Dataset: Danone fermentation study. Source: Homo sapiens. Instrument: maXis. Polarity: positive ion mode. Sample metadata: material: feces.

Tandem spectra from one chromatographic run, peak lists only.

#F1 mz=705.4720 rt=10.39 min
<peaks>
  87.0430, 12
  101.0760, 5
  117.0892, 7
  215.1477, 4
  233.1698, 6
  244.1690, 5
  257.1622, 4
  258.1689, 5
  273.1683, 5
  365.1385, 86
  366.1424, 10
  409.2753, 4
  467.3042, 5
  686.8095, 8
  687.1453, 14
  687.4745, 6
  698.8382, 4
  699.4807, 5
  702.4297, 5
  702.4857, 7
  703.4963, 10
  703.5625, 10
  703.8217, 26
  705.4741, 100
</peaks>

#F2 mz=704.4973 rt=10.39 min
<peaks>
  81.0312, 13
  87.0449, 22
  117.0912, 23
  175.1332, 16
  186.1263, 11
  276.8399, 10
  284.7126, 9
  313.2081, 12
  331.2018, 9
  342.2479, 10
  365.1326, 100
  366.1424, 10
  496.3297, 9
  686.8219, 10
  690.1335, 12
  700.9960, 15
  701.5791, 10
  701.6281, 10
  701.8002, 10
  702.9934, 10
</peaks>

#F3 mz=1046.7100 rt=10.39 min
<peaks>
  87.0443, 7
  116.0648, 4
  117.0942, 4
  165.1269, 5
  285.2110, 3
  292.9808, 4
  343.2160, 3
  349.0082, 4
  425.3091, 3
  429.2678, 3
  432.2786, 4
  531.8491, 4
  567.3536, 4
  591.3646, 4
  664.8079, 4
  795.5260, 5
  801.7672, 3
  803.2391, 4
  810.5379, 4
  853.5974, 5
  881.5786, 3
  922.0951, 4
  925.6169, 4
  937.6183, 5
  970.7046, 3
  971.6927, 4
  997.4131, 4
  1018.7001, 5
  1024.2019, 6
  1024.7159, 4
  1025.2587, 5
  1025.7163, 5
  1042.7305, 4
  1044.2098, 15
  1044.7311, 19
  1046.7107, 100
</peaks>

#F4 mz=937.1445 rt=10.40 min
<peaks>
  157.1046, 8
  210.1699, 9
  226.9599, 8
  331.1580, 6
  336.9769, 6
  353.1166, 7
  355.2515, 7
  371.2339, 7
  387.2445, 6
  431.9959, 6
  562.3542, 6
  592.9244, 8
  669.9554, 7
  706.1724, 12
  706.4622, 6
  802.1845, 7
  805.7881, 8
  835.7107, 8
  855.6556, 6
  879.9568, 8
  901.5994, 7
  902.1265, 10
  903.1323, 6
  913.6511, 15
  914.1538, 14
  932.6318, 10
  933.7225, 14
  934.0901, 7
  934.1617, 16
  934.2297, 7
  934.6686, 29
  935.1562, 17
  937.1409, 100
</peaks>

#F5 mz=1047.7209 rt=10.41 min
<peaks>
  87.0446, 16
  115.0762, 3
  136.0925, 4
  145.0842, 5
  203.1271, 4
  244.1683, 3
  261.1604, 4
  319.1925, 3
  342.2009, 4
  418.0424, 4
  491.2356, 4
  524.8325, 3
  529.8391, 3
  799.5255, 3
  802.8842, 4
  849.5660, 3
  853.5679, 4
  853.6036, 3
  867.5644, 4
  880.2819, 4
  995.7292, 3
  997.6722, 4
  998.2220, 3
  1016.3882, 5
  1017.6920, 5
  1024.1964, 5
  1024.7078, 5
  1025.2004, 3
  1027.7079, 4
  1044.2327, 24
  1044.7245, 27
  1045.1083, 4
  1045.2389, 16
  1045.5897, 5
  1045.7283, 10
  1047.7169, 100
</peaks>

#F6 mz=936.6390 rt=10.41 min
<peaks>
  226.1112, 4
  303.8246, 4
  311.1896, 5
  610.4175, 5
  737.4041, 5
  742.5081, 4
  759.5314, 4
  764.8719, 7
  802.9061, 4
  833.5299, 4
  870.3994, 5
  877.1773, 5
  879.9234, 8
  880.6092, 5
  880.9459, 4
  882.5932, 5
  886.0986, 4
  887.2219, 5
  893.1287, 4
  901.6035, 5
  913.6538, 6
  914.1462, 11
  918.6448, 5
  932.1467, 8
  932.3140, 4
  932.6638, 18
  933.3104, 6
  933.6856, 6
  933.7589, 5
  933.8179, 5
  934.1642, 22
  934.6621, 17
  935.0060, 7
  936.6420, 100
</peaks>

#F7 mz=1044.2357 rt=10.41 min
<peaks>
  87.0429, 18
  99.0783, 16
  145.0881, 41
  157.1030, 20
  158.9574, 15
  175.1339, 34
  233.1766, 18
  258.1639, 18
  282.0530, 18
  319.2235, 17
  335.1905, 18
  365.1393, 25
  381.1396, 21
  399.2001, 16
  429.2909, 15
  463.0959, 14
  505.3338, 18
  619.4001, 15
  621.5861, 19
  659.3294, 17
  803.2466, 20
  832.9417, 17
  882.5904, 14
  908.0911, 18
  958.1893, 17
  959.6566, 21
  996.1727, 24
  1023.7234, 27
  1024.1984, 21
  1024.6952, 26
  1027.7291, 15
  1040.2301, 18
  1040.7183, 30
  1041.1957, 15
  1041.7986, 23
  1044.2256, 100
</peaks>

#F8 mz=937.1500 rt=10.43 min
<peaks>
  101.0702, 4
  139.0732, 3
  216.9274, 3
  234.1300, 4
  275.0831, 3
  282.1919, 4
  294.9409, 4
  337.0979, 4
  424.0427, 4
  441.3005, 5
  499.7173, 4
  545.3744, 4
  559.5183, 6
  568.8915, 4
  649.3771, 4
  649.4732, 4
  651.5038, 4
  781.2798, 4
  816.6733, 3
  850.0880, 4
  884.6191, 5
  896.5941, 5
  902.6060, 3
  903.6075, 4
  907.8377, 4
  914.1349, 8
  932.6304, 4
  933.1761, 4
  933.6566, 4
  933.7494, 11
  934.1679, 17
  934.4359, 5
  934.6627, 17
  935.1528, 9
  935.5455, 4
  937.1443, 100
</peaks>

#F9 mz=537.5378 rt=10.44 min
<peaks>
  254.2527, 2
  281.2951, 13
  282.2807, 100
  283.2835, 24
  299.3068, 17
  300.3088, 3
  537.5390, 54
</peaks>

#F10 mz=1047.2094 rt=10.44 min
<peaks>
  81.0318, 3
  87.0423, 11
  117.0906, 3
  145.0294, 2
  173.1136, 2
  175.1339, 2
  200.1156, 2
  233.1740, 2
  261.1676, 3
  386.2416, 2
  415.3031, 2
  563.3879, 2
  649.3979, 2
  681.1266, 2
  713.4732, 2
  737.5247, 2
  851.5795, 2
  857.4274, 2
  937.1357, 2
  937.6218, 2
  1009.7074, 2
  1018.7042, 2
  1023.6967, 9
  1024.2106, 6
  1024.7067, 3
  1025.1968, 2
  1038.9875, 3
  1042.7301, 2
  1042.7804, 2
  1043.2500, 2
  1044.0433, 2
  1044.2299, 13
  1044.7356, 12
  1045.2487, 17
  1045.7013, 3
  1047.2122, 100
</peaks>

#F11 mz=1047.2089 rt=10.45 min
<peaks>
  81.0315, 2
  87.0431, 10
  115.0755, 2
  145.0910, 2
  203.1265, 2
  261.1705, 3
  284.6995, 2
  332.1300, 2
  473.2686, 2
  487.3266, 2
  531.3598, 2
  573.3603, 2
  603.4157, 2
  619.4969, 2
  621.4177, 2
  649.4180, 2
  735.5007, 2
  795.5618, 2
  835.1666, 2
  932.2200, 2
  960.1613, 2
  961.1766, 2
  966.6632, 2
  969.6686, 2
  1018.1814, 2
  1023.7045, 5
  1024.1971, 4
  1024.6897, 3
  1024.9093, 2
  1042.7540, 2
  1043.2390, 2
  1044.2280, 15
  1044.6312, 2
  1044.7317, 16
  1045.2352, 13
  1047.2084, 100
</peaks>

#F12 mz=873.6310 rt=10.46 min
<peaks>
  202.0465, 3
  267.1806, 3
  299.1444, 3
  335.2089, 3
  337.1047, 6
  338.1188, 3
  406.2825, 3
  477.2089, 3
  503.8337, 3
  533.2595, 5
  539.4079, 3
  559.4413, 4
  559.5186, 100
  560.4554, 4
  560.5236, 50
  561.5298, 7
  589.3461, 3
  592.2756, 4
  593.2723, 6
  594.2827, 4
  595.3951, 3
  670.4669, 3
  691.4030, 3
  803.2217, 3
  821.5670, 3
  822.5514, 3
  837.1002, 3
  849.5786, 3
  869.5685, 4
  869.6555, 3
  870.1067, 3
  870.6119, 10
  870.7286, 3
  871.1171, 6
  871.5641, 9
  871.6332, 7
</peaks>

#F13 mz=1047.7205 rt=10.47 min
<peaks>
  87.0431, 5
  145.0888, 3
  175.1354, 3
  215.1430, 3
  273.1852, 2
  313.2064, 2
  331.2148, 2
  357.1933, 2
  367.2461, 2
  795.5645, 3
  853.5771, 2
  854.5649, 2
  909.5654, 2
  974.4905, 2
  980.6892, 3
  994.8469, 2
  997.0859, 2
  997.6799, 2
  1017.6648, 3
  1023.7043, 8
  1024.2151, 8
  1024.7063, 8
  1025.2305, 2
  1037.1692, 2
  1044.2292, 21
  1044.7345, 24
  1044.8394, 3
  1045.1040, 2
  1045.2512, 12
  1045.5500, 2
  1045.6277, 2
  1045.7438, 15
  1047.7227, 100
</peaks>

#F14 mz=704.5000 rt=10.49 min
<peaks>
  81.0305, 43
  87.0443, 88
  101.0976, 29
  117.0907, 57
  157.1205, 18
  175.1327, 33
  186.1248, 21
  215.1474, 28
  233.1751, 27
  267.1774, 34
  273.1844, 18
  287.1887, 18
  302.2132, 20
  306.2043, 20
  325.2168, 23
  365.1338, 88
  383.2643, 16
  389.2495, 21
  438.2909, 26
  447.3011, 17
  467.3088, 22
  554.3770, 16
  621.4117, 23
  679.4592, 25
  699.5074, 20
  702.1696, 21
  702.4978, 31
  704.4976, 100
</peaks>

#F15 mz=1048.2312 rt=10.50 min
<peaks>
  87.0442, 5
  117.0900, 2
  157.1266, 4
  175.1347, 2
  206.1422, 2
  258.1649, 2
  321.0835, 2
  489.2976, 2
  505.3467, 5
  561.3698, 2
  649.4194, 2
  677.4235, 2
  735.4933, 2
  737.5171, 2
  793.5226, 2
  853.5862, 5
  910.5987, 2
  951.6652, 2
  960.6293, 2
  980.1763, 2
  1001.6995, 2
  1009.7004, 2
  1017.6572, 2
  1023.6937, 3
  1024.1749, 4
  1024.2203, 4
  1044.2230, 8
  1044.7290, 16
  1045.1611, 5
  1045.2448, 13
  1045.7494, 14
  1045.9050, 2
  1046.2526, 6
  1046.5482, 2
  1046.7098, 84
  1048.2323, 100
</peaks>

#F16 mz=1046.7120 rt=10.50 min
<peaks>
  87.0439, 9
  99.0828, 3
  117.0866, 2
  175.1362, 2
  261.1761, 3
  310.2023, 2
  389.2541, 2
  428.3017, 2
  505.3403, 2
  531.3182, 2
  563.3885, 3
  589.3586, 3
  622.4235, 2
  679.4657, 4
  737.5084, 5
  738.5108, 3
  795.5505, 2
  841.9105, 2
  853.5892, 2
  854.5992, 2
  911.6250, 3
  969.6699, 2
  969.7305, 2
  970.6982, 2
  1023.7075, 4
  1024.2150, 7
  1024.6920, 3
  1042.7566, 2
  1043.2710, 3
  1043.7646, 4
  1044.2185, 15
  1044.5492, 2
  1044.6074, 2
  1044.7295, 18
  1044.8358, 2
  1046.7086, 100
</peaks>

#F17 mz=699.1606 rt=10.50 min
<peaks>
  87.0439, 56
  115.0757, 78
  117.0909, 90
  157.1198, 27
  175.1362, 44
  195.1508, 33
  200.1193, 85
  203.1274, 31
  215.1474, 30
  233.1720, 32
  244.1675, 55
  273.1882, 33
  302.2131, 27
  331.2256, 39
  389.2557, 68
  409.2662, 45
  447.2875, 62
  467.3092, 50
  467.8187, 51
  503.3094, 28
  505.3355, 78
  559.5206, 100
  560.5186, 39
  561.5052, 30
  621.4313, 38
  622.4251, 28
  678.6476, 44
  679.4666, 45
  695.4988, 30
  696.4819, 87
</peaks>

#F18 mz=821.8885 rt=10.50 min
<peaks>
  87.0447, 15
  313.2013, 7
  313.8827, 6
  325.1917, 6
  352.8907, 6
  365.1314, 9
  399.3100, 9
  429.2904, 7
  482.4712, 6
  526.8560, 6
  559.5095, 10
  563.4114, 7
  582.8882, 6
  651.5552, 6
  657.3713, 7
  668.4563, 7
  685.4570, 10
  706.3085, 8
  753.0361, 6
  756.5018, 9
  802.8902, 26
  803.2219, 25
  803.5615, 21
  803.8930, 11
  806.2244, 8
  818.5870, 16
  818.9131, 8
  819.6532, 7
  819.8861, 14
  820.2339, 26
  821.8850, 100
</peaks>

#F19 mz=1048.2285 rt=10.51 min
<peaks>
  81.0315, 2
  83.0835, 2
  87.0445, 8
  117.0904, 2
  175.1315, 2
  233.1767, 3
  313.1960, 2
  337.1063, 2
  505.3399, 2
  563.3785, 2
  564.3788, 2
  651.4698, 1
  679.4688, 2
  735.5118, 1
  737.4983, 2
  853.5909, 4
  911.6203, 2
  940.5875, 2
  1002.0028, 2
  1023.7026, 6
  1024.7091, 3
  1025.7159, 2
  1040.3064, 2
  1043.7734, 2
  1044.2264, 11
  1044.3344, 2
  1044.7201, 11
  1045.1598, 2
  1045.2468, 14
  1045.5515, 2
  1045.7660, 8
  1046.2690, 6
  1046.5293, 2
  1046.5983, 2
  1046.7052, 49
  1048.2343, 100
</peaks>

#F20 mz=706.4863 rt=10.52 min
<peaks>
  81.0309, 3
  87.0438, 2
  99.0813, 2
  117.0907, 4
  157.1195, 1
  175.1300, 2
  186.1266, 2
  215.1456, 2
  233.1749, 3
  244.1653, 2
  247.8310, 4
  255.1540, 1
  267.1746, 1
  302.2083, 1
  305.8749, 2
  365.1354, 7
  366.1363, 2
  389.2525, 3
  409.2658, 2
  438.2852, 2
  447.2942, 2
  467.3156, 2
  505.3356, 3
  563.3738, 2
  621.4199, 2
  698.8186, 2
  699.4889, 2
  703.8113, 4
  704.1520, 5
  704.4928, 12
  704.8336, 9
  706.4858, 100
</peaks>

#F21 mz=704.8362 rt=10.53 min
<peaks>
  81.0308, 40
  87.0425, 54
  117.0907, 84
  157.1007, 21
  157.1245, 27
  186.1248, 56
  200.1226, 31
  215.1454, 24
  233.1774, 23
  247.8264, 22
  267.1814, 37
  273.1917, 23
  325.2202, 24
  365.1365, 100
  366.1407, 21
  371.2411, 26
  380.2514, 27
  389.2509, 40
  409.2674, 29
  409.7699, 22
  438.2899, 33
  447.2961, 41
  467.3155, 41
  496.3297, 24
  505.3446, 37
  563.3699, 25
  621.4218, 36
  679.4596, 64
  699.4908, 22
  702.9830, 24
  704.8329, 54
</peaks>

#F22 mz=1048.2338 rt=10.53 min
<peaks>
  87.0447, 6
  115.0694, 1
  145.0904, 3
  200.1190, 1
  203.1254, 3
  329.1980, 2
  341.1950, 1
  487.3301, 2
  562.3938, 1
  563.3834, 3
  679.4745, 2
  737.5132, 2
  802.8871, 2
  824.5448, 1
  853.5898, 2
  911.6276, 2
  912.6270, 2
  917.6638, 2
  971.3843, 1
  971.6693, 2
  998.6640, 1
  1023.7069, 3
  1024.2117, 6
  1024.6705, 2
  1025.2076, 1
  1027.7295, 3
  1028.6746, 2
  1039.0106, 1
  1043.7426, 2
  1044.2284, 5
  1044.7365, 11
  1045.2374, 15
  1045.7499, 16
  1046.2291, 4
  1046.7043, 44
  1048.2311, 100
</peaks>

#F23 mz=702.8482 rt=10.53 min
<peaks>
  81.0292, 33
  87.0436, 56
  117.0917, 100
  175.1319, 52
  215.1445, 35
  233.1708, 50
  244.1688, 26
  247.8281, 47
  267.1808, 39
  286.8601, 25
  302.2078, 27
  305.8771, 38
  313.2052, 27
  365.1357, 63
  389.2526, 30
  409.7686, 44
  438.2837, 49
  438.7877, 26
  447.2982, 54
  467.3082, 46
  505.3412, 34
  525.3577, 33
  525.8566, 28
  563.3807, 29
  621.4149, 41
  679.4584, 41
  699.4792, 52
  699.9766, 30
  700.4836, 28
</peaks>

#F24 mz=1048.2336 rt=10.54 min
<peaks>
  87.0443, 3
  115.0780, 1
  117.0899, 3
  186.1279, 1
  215.1397, 1
  233.1805, 2
  505.3366, 1
  563.3758, 1
  621.4261, 2
  679.4587, 2
  737.5215, 2
  738.5272, 1
  795.5488, 2
  853.5797, 1
  881.5832, 1
  899.6646, 1
  911.6172, 1
  959.6605, 1
  961.1472, 1
  1023.6943, 3
  1024.2045, 1
  1024.6873, 2
  1025.3691, 1
  1044.1630, 1
  1044.2150, 4
  1044.6274, 1
  1044.7317, 4
  1045.2502, 9
  1045.6310, 1
  1045.7474, 8
  1045.9301, 1
  1045.9966, 1
  1046.1039, 2
  1046.2582, 5
  1046.7053, 32
  1048.2296, 100
</peaks>

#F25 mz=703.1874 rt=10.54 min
<peaks>
  81.0318, 47
  87.0438, 61
  99.0802, 38
  117.0902, 78
  175.1323, 50
  233.1785, 37
  247.8337, 31
  248.1660, 29
  267.1763, 36
  273.1917, 27
  305.8699, 42
  365.1329, 100
  371.2380, 28
  389.2546, 37
  409.2698, 45
  429.2827, 28
  438.2909, 48
  447.2898, 29
  467.3158, 27
  487.3152, 31
  496.3281, 28
  505.3348, 38
  525.3530, 39
  583.3918, 33
  621.4175, 41
  679.4581, 28
  699.4740, 54
  699.9753, 61
</peaks>

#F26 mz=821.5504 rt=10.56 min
<peaks>
  87.0444, 17
  99.0786, 5
  175.1333, 7
  296.1812, 6
  533.3229, 7
  539.3423, 6
  619.4229, 6
  670.4673, 7
  683.5325, 6
  685.4471, 7
  706.4654, 5
  706.4917, 7
  706.8064, 7
  735.9192, 7
  778.6639, 6
  801.0530, 8
  802.8845, 22
  803.2216, 25
  803.5515, 15
  804.2197, 9
  806.5384, 7
  806.8232, 7
  818.5917, 29
  818.6744, 6
  818.9232, 12
  819.5852, 5
  819.6495, 17
  819.8981, 37
  821.5497, 100
</peaks>

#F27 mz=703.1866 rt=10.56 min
<peaks>
  81.0305, 70
  117.0897, 90
  175.1335, 70
  186.1211, 47
  233.1751, 41
  244.1671, 34
  267.1745, 89
  305.8699, 68
  306.2034, 47
  325.2206, 34
  363.9214, 45
  365.1337, 100
  380.2476, 49
  383.2608, 34
  389.2529, 68
  438.2861, 64
  447.2914, 86
  467.8156, 45
  468.3106, 33
  496.3257, 41
  525.3439, 34
  563.3810, 49
  679.4541, 73
  699.4783, 58
  700.4638, 42
</peaks>

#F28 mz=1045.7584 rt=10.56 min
<peaks>
  87.0420, 73
  99.0812, 34
  145.0834, 35
  157.0961, 35
  175.1316, 48
  234.1742, 32
  251.1869, 36
  447.2985, 71
  505.3255, 57
  564.3796, 37
  621.4260, 55
  649.4017, 36
  679.4516, 86
  680.4547, 34
  737.4957, 73
  758.1101, 35
  778.5167, 36
  795.5549, 73
  853.5850, 60
  860.2472, 35
  907.6096, 36
  911.6019, 35
  912.6125, 35
  953.8593, 37
  966.6620, 35
  1023.6937, 40
  1024.2169, 100
  1042.7637, 56
  1043.4943, 31
  1043.7744, 64
  1044.2278, 72
</peaks>

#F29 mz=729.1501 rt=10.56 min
<peaks>
  81.0319, 6
  87.0425, 8
  90.9758, 7
  168.1176, 5
  407.2769, 6
  421.2525, 6
  427.1647, 7
  630.2745, 7
  644.9629, 6
  676.4722, 8
  681.4612, 6
  685.4318, 100
  686.4366, 71
  687.4417, 20
  688.4332, 8
  705.4820, 6
  705.8065, 9
  706.1464, 72
  706.4789, 63
  706.8239, 32
  707.1429, 17
  725.1453, 15
  725.4363, 7
  725.4971, 35
  725.8235, 19
  725.9950, 9
  726.1530, 10
  726.4849, 24
  726.5389, 11
  727.4714, 60
  727.5380, 10
  727.6016, 8
</peaks>

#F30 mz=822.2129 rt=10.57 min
<peaks>
  81.0306, 7
  87.0306, 6
  115.0714, 6
  203.1193, 7
  233.1793, 12
  287.1840, 6
  296.8566, 6
  337.1010, 14
  345.7282, 6
  415.2883, 7
  470.3366, 7
  596.3714, 6
  651.5298, 6
  686.5696, 7
  687.6085, 6
  706.1535, 7
  779.8342, 6
  785.5422, 8
  802.8916, 16
  803.2152, 27
  803.5523, 9
  803.8802, 8
  804.2105, 6
  818.5887, 15
  818.9077, 8
  819.2478, 15
  819.6071, 11
  819.7399, 6
  819.8967, 44
  820.2333, 51
  820.5676, 67
  822.2141, 100
</peaks>
